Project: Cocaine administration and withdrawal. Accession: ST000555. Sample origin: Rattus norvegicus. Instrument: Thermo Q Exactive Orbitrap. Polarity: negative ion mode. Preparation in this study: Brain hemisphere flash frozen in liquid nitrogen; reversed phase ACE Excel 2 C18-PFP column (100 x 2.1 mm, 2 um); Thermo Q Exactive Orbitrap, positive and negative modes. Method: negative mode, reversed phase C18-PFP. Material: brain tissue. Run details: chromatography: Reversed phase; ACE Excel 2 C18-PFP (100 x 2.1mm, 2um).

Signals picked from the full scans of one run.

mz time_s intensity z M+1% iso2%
439.1 175 1.8e4 - - -
662.1 175 1.2e4 1 31 -
845.0 175 1.2e4 1 59 -
625.2 175 1.1e4 1 25 -
636.2 175 1.1e4 - - -
981.0 175 1.0e4 - - -
295.9 175 9.7e3 - - -
857.6 175 9.2e3 - - -
500.6 175 8.2e3 - - -
319.0 175 8.1e3 - - -
502.1 175 7.9e3 - - -
596.0 175 7.9e3 1 50 -
658.2 175 7.9e3 - - -
557.2 175 7.6e3 - - -
996.8 175 7.1e3 - - -
499.3 175 7.0e3 - - -
355.2 175 6.9e3 - - -
877.2 175 6.3e3 - - -
519.1 175 6.1e3 - - -
664.3 175 5.5e3 - - -
937.8 175 5.4e3 - - -
923.3 175 2.0e4 1 16 -
933.7 175 1.8e4 1 23 -
383.2 175 1.5e4 - - -
573.2 175 1.2e4 - - -
438.2 175 1.1e4 - - -
614.8 175 1.0e4 - - -
932.6 175 9.3e3 - - -
258.1 175 9.0e3 - - -
989.3 175 8.4e3 - - -
661.2 175 7.9e3 - - -
283.2 175 7.4e3 - - -
734.5 175 7.2e3 - - -
435.0 175 7.0e3 - - -
908.6 175 6.5e3 - - -
872.0 175 6.5e3 - - -
980.3 175 6.4e3 - - -
578.1 175 6.3e3 - - -
558.2 175 6.2e3 - - -
918.5 175 6.1e3 - - -
941.7 175 5.6e3 - - -
849.3 176 2.5e4 1 26 14
581.0 176 2.2e4 1 33 -
583.1 176 1.8e4 1 35 -
922.3 176 1.7e4 - - -
956.9 176 1.6e4 1 59 -
838.1 176 9.7e3 - - -
343.2 176 9.6e3 - - -
536.4 176 9.5e3 - - -
869.9 176 9.4e3 - - -
786.7 176 9.1e3 - - -
561.7 176 8.4e3 - - -
425.0 176 8.1e3 - - -
909.3 176 7.7e3 1 55 -
803.9 176 7.4e3 1 63 -
269.5 176 7.2e3 - - -
635.4 176 6.5e3 - - -
853.3 176 6.2e3 - - -
585.2 176 6.0e3 - - -
716.3 176 5.8e3 - - -
781.3 176 5.7e3 - - -
852.3 176 5.6e3 - - -
900.0 176 2.9e4 1 39 27
897.4 176 1.5e4 - - -
628.1 176 1.3e4 - - -
782.0 176 1.2e4 - - -
731.9 176 1.1e4 1 40 -
477.2 176 9.9e3 1 44 -
540.3 176 7.3e3 - - -
653.9 176 6.1e3 - - -
896.0 176 5.7e3 - - -
270.1 177 2.0e4 - - -
443.6 177 1.8e4 - - -
559.2 177 1.1e4 - - -
293.2 177 8.5e3 1 31 -
466.2 177 7.6e3 1 48 -
458.0 177 7.3e3 - - -
630.2 177 6.8e3 - - -
828.9 177 5.9e3 - - -
991.1 177 3.1e4 - - -
988.8 177 8.2e3 1 85 -
884.6 177 7.3e3 1 24 -
743.2 177 4.1e4 1 44 -
745.2 177 3.6e4 1 40 -
888.5 177 2.2e4 - - -
747.2 177 1.4e4 - - -
765.3 177 8.8e3 - - -
384.0 177 8.5e3 - - -
943.8 177 5.9e3 - - -
731.2 177 5.6e3 - - -
382.0 178 1.9e4 - - -
966.0 178 6.5e3 - - -
994.9 178 6.4e3 - - -
969.4 178 5.7e3 - - -
767.0 178 9.6e3 1 46 -
713.3 178 6.4e3 - - -
769.1 178 6.3e3 - - -
720.3 179 1.4e4 - - -
604.0 179 7.8e3 - - -
667.1 179 7.2e3 - - -
786.3 179 6.1e3 1 42 -
882.4 179 8.9e3 - - -
642.4 180 9.5e3 1 41 -
758.1 180 8.7e3 - - -
777.2 180 8.0e3 1 61 -
715.5 180 5.6e3 - - -
705.0 180 2.4e4 1 22 12
574.0 180 1.1e4 - - -
892.5 180 7.3e3 1 88 -
797.0 180 5.5e3 1 53 -
750.4 181 4.3e4 - - -
773.0 181 4.2e4 1 46 -
770.4 181 2.5e4 1 33 -
775.3 181 2.1e4 1 36 -
287.1 181 1.7e4 1 13 -
241.1 181 1.4e4 - - -
759.2 181 1.3e4 1 66 -
557.4 181 5.5e3 - - -
528.3 181 2.7e4 1 41 -
377.2 181 2.1e4 1 28 -
271.2 181 1.2e4 - - -
411.1 181 8.0e3 - - -
870.9 181 7.9e3 - - -
904.9 181 6.9e3 - - -
903.8 181 6.0e3 - - -
350.1 182 3.5e4 1 18 9
726.0 182 3.0e4 1 37 19
397.1 182 2.3e4 1 38 27
471.2 182 1.6e4 - - -
795.0 182 1.4e4 1 52 -
847.0 182 1.0e4 1 82 -
472.2 182 9.3e3 - - -
961.1 182 8.6e3 1 61 -
961.6 182 1.1e4 1 29 -
338.3 182 8.4e3 - - -
465.2 182 8.0e3 - - -
437.1 182 6.1e3 - - -
253.2 183 1.1e4 - - -
937.3 183 5.8e3 - - -
504.2 183 6.1e3 - - -
713.4 184 7.4e3 1 55 -
507.4 184 6.6e3 1 24 -
373.1 184 1.9e4 - - -
241.1 184 1.5e4 - - -
314.3 184 9.3e3 1 35 -
374.1 184 8.0e3 - - -
902.4 184 6.9e3 - - -
880.2 185 4.6e4 1 40 -
283.1 185 3.0e4 1 21 26
992.1 185 8.7e3 1 54 -
395.1 185 6.1e3 - - -
531.0 185 3.7e4 1 34 20
638.9 185 8.3e3 1 39 -
442.2 185 8.3e3 - - -
586.3 185 7.5e3 - - -
348.9 185 7.1e3 - - -
224.1 185 1.1e4 - - -
439.2 185 7.2e3 1 48 -
305.2 185 5.5e3 - - -
656.2 186 5.9e3 1 44 -
739.3 186 8.1e3 - - -
803.1 187 1.8e4 - - -
803.9 187 1.7e4 1 32 20
814.0 187 6.5e3 - - -
312.2 187 5.5e3 - - -
326.0 188 8.3e3 - - -
300.1 188 6.9e3 - - -
814.8 188 6.8e3 - - -
526.2 188 6.7e3 - - -
619.4 188 4.2e4 1 29 11
228.1 188 3.7e4 - - -
507.0 188 3.4e4 1 51 -
629.9 188 1.7e4 1 52 -
750.0 188 1.6e4 1 57 -
627.7 188 1.6e4 1 50 -
229.2 188 1.3e4 1 19 -
526.9 188 1.3e4 - - -
322.1 188 1.1e4 - - -
225.1 188 1.0e4 - - -
791.8 188 9.4e3 - - -
996.1 188 8.9e3 - - -
847.2 188 7.5e3 - - -
566.9 188 7.1e3 - - -
470.6 188 5.6e3 - - -
857.1 188 5.6e3 - - -
564.7 188 5.6e3 - - -
998.7 189 4.2e4 1 46 -
511.0 189 3.6e4 1 21 8
756.0 189 3.2e4 1 44 18
996.8 189 2.9e4 1 63 -
773.8 189 2.6e4 1 21 -
775.8 189 1.6e4 1 51 -
771.8 189 1.4e4 1 24 -
632.9 189 8.9e3 1 41 -
994.9 189 8.1e3 - - -
777.7 189 7.9e3 1 30 -
780.3 189 6.8e3 - - -
388.1 189 6.6e3 1 40 -
790.9 189 6.2e3 - - -
994.0 189 6.1e3 - - -
607.0 189 6.0e3 1 56 -
793.0 189 1.4e4 - - -
794.7 189 1.3e4 1 68 -
525.0 189 9.0e3 - - -
871.3 189 8.2e3 1 30 -
592.6 189 7.4e3 - - -
854.6 189 7.1e3 - - -
861.6 189 6.0e3 1 57 -
958.8 189 6.0e3 1 69 -
547.1 189 6.0e3 - - -
443.2 189 5.9e3 - - -
995.6 189 5.8e3 - - -
342.0 189 5.7e3 - - -
328.0 190 1.0e4 1 31 -
858.9 190 9.7e3 1 66 -
354.1 190 7.1e3 - - -
858.6 190 6.3e3 - - -
302.0 190 5.6e3 - - -
605.1 191 7.1e3 - - -
784.2 191 5.7e3 - - -
361.1 191 5.7e3 - - -
882.2 191 5.5e3 - - -
431.2 192 8.9e3 1 33 -
223.1 192 6.4e3 - - -
975.4 193 8.3e3 - - -
974.8 193 1.3e4 1 43 -
740.0 193 7.9e3 1 33 -
158.1 194 9.8e3 - - -
285.2 194 8.2e3 - - -
946.6 194 7.6e3 1 55 -
867.3 194 5.8e3 1 72 -
321.1 194 5.6e3 - - -
988.1 194 1.0e4 - - -
488.2 194 8.7e3 1 42 -
772.5 194 6.7e3 - - -
991.1 194 5.6e3 1 54 -
376.1 195 5.9e3 - - -
965.3 195 9.9e3 - - -
952.0 195 6.1e3 1 49 -
741.9 196 8.5e3 1 38 -
320.0 196 8.3e3 - - -
926.8 196 6.5e3 1 59 -
403.2 196 9.2e3 1 32 20
981.0 196 8.7e3 - - -
675.1 197 1.1e4 1 60 -
858.5 197 7.5e3 1 31 -
931.3 197 6.4e3 1 41 -
811.7 197 5.8e3 - - -
390.2 197 7.7e3 - - -
983.0 197 5.6e3 - - -
391.2 197 5.5e3 - - -
812.2 198 1.0e4 - - -
944.5 198 6.0e3 - - -
844.7 198 7.7e3 - - -
197.0 199 1.0e4 - - -
322.2 199 6.9e3 - - -
925.9 199 6.4e3 - - -
341.2 199 6.1e3 - - -
943.3 199 7.8e3 1 38 -
787.3 200 6.8e3 - - -
784.6 200 6.2e3 - - -
476.2 200 1.4e4 1 34 -
243.2 200 1.3e4 - - -
407.2 200 5.5e3 1 42 -
780.4 200 9.7e3 1 59 -
862.1 200 9.0e3 1 53 25
816.2 200 6.1e3 - - -
240.1 200 6.0e3 - - -
946.8 200 5.7e3 - - -
745.0 201 1.1e4 - - -
390.3 201 6.7e3 - - -
995.2 201 1.3e4 1 36 -
359.3 201 6.8e3 - - -
304.2 202 2.3e4 1 22 -
405.2 202 8.6e3 1 33 -
995.7 202 6.2e3 1 68 -
372.2 202 6.1e3 - - -
689.3 202 5.5e3 - - -
350.2 202 1.9e4 1 32 -
899.8 202 7.9e3 1 45 -
553.1 202 6.6e3 - - -
796.7 203 2.1e4 1 20 -
896.2 203 1.3e4 1 31 -
597.3 203 7.4e3 - - -
431.2 203 2.0e4 1 21 19
190.0 204 2.3e4 1 18 -
292.1 204 1.0e4 - - -
460.3 204 7.0e3 - - -
738.5 204 6.3e3 - - -
633.4 204 1.1e4 - - -
322.2 204 1.1e4 - - -
967.4 205 1.3e4 - - -
946.7 205 1.2e4 - - -
945.9 205 1.0e4 - - -
605.1 205 8.3e3 - - -
488.3 205 6.3e3 - - -
932.2 205 1.4e4 1 27 -
966.7 205 1.1e4 - - -
815.2 205 9.2e3 1 49 24
329.2 205 7.5e3 - - -
787.9 205 6.6e3 - - -
958.0 205 5.9e3 - - -
819.0 206 9.1e3 - - -
753.2 206 1.3e4 1 48 -
818.4 206 9.4e3 - - -
619.1 206 7.6e3 - - -
774.1 207 2.9e4 1 24 -
752.5 207 1.4e4 - - -
324.3 207 1.2e4 - - -
783.4 207 1.2e4 - - -
281.2 207 9.4e3 - - -
908.5 207 6.4e3 - - -
513.0 207 5.8e3 - - -
866.7 207 3.6e4 - - -
634.6 207 1.7e4 1 30 -
990.2 207 6.8e3 - - -
749.9 207 5.8e3 - - -
963.4 207 5.5e3 - - -
926.2 208 2.1e4 - - -
659.8 208 1.6e4 1 13 -
947.9 208 1.4e4 1 56 -
381.3 208 1.1e4 1 28 -
939.2 208 1.1e4 - - -
861.7 208 1.1e4 1 54 -
993.7 208 9.9e3 1 63 -
947.4 208 9.9e3 - - -
577.6 208 9.9e3 - - -
809.7 208 9.4e3 1 26 -
917.1 208 8.4e3 - - -
908.1 208 6.8e3 1 41 -
982.0 208 6.6e3 - - -
840.3 208 6.3e3 - - -
824.6 208 3.5e4 1 22 -
937.3 208 3.2e4 1 35 -
978.7 208 2.0e4 1 39 20
770.5 208 6.3e3 1 45 -
907.3 208 5.6e3 - - -
792.3 209 1.1e4 - - -
791.9 209 9.3e3 - - -
962.1 209 5.7e3 - - -
611.4 209 5.7e3 - - -
386.3 209 1.5e4 1 21 -
680.6 209 8.2e3 - - -
477.3 210 6.5e3 - - -
759.6 210 7.2e3 - - -
799.0 211 1.1e4 - - -
639.0 211 8.5e3 - - -
328.3 211 8.3e3 - - -
759.1 211 5.7e3 - - -
195.1 211 1.1e4 1 11 -
323.3 211 6.2e3 - - -
849.6 212 4.4e4 - - -
679.6 212 2.8e4 - - -
873.3 212 9.7e3 - - -
372.3 212 6.4e3 - - -
708.6 212 2.3e4 1 38 -
207.1 212 1.7e4 1 14 -
654.4 212 1.4e4 - - -
375.2 212 1.2e4 - - -
415.2 212 9.9e3 1 28 -
739.0 212 8.8e3 - - -
239.0 212 8.3e3 - - -
872.9 213 2.0e4 1 10 -
377.2 213 7.3e3 - - -
709.3 213 7.2e3 - - -
922.3 213 6.7e3 - - -
360.2 213 5.7e3 - - -
682.7 214 5.8e3 - - -
769.9 214 8.0e3 - - -
900.4 214 7.3e3 - - -
997.7 215 1.4e4 - - -
748.1 215 4.5e4 1 7 -
598.2 215 1.5e4 1 11 -
755.7 215 1.2e4 - - -
997.2 216 9.0e3 - - -
892.1 216 7.9e3 - - -
639.0 216 4.4e4 - - -
730.5 217 8.3e3 - - -
527.1 217 2.6e4 1 32 -
487.4 217 1.9e4 1 33 -
457.2 217 1.4e4 1 17 26
473.3 217 9.6e3 1 48 23
489.4 217 6.2e3 1 48 -
865.4 218 1.5e4 1 53 -
865.1 218 7.9e3 1 41 -
996.3 218 6.7e3 - - -
991.1 218 6.5e3 - - -
794.7 219 1.3e4 1 75 -
816.2 219 1.2e4 - - -
795.5 219 9.5e3 - - -
983.6 219 8.3e3 - - -
805.8 219 1.2e4 1 34 -
777.5 219 1.2e4 - - -
857.2 220 1.5e4 - - -
321.2 220 6.3e3 1 28 -
915.7 220 3.4e4 - - -
410.3 220 3.0e4 1 36 13
828.3 220 1.7e4 - - -
984.8 220 9.6e3 - - -
942.6 220 9.6e3 - - -
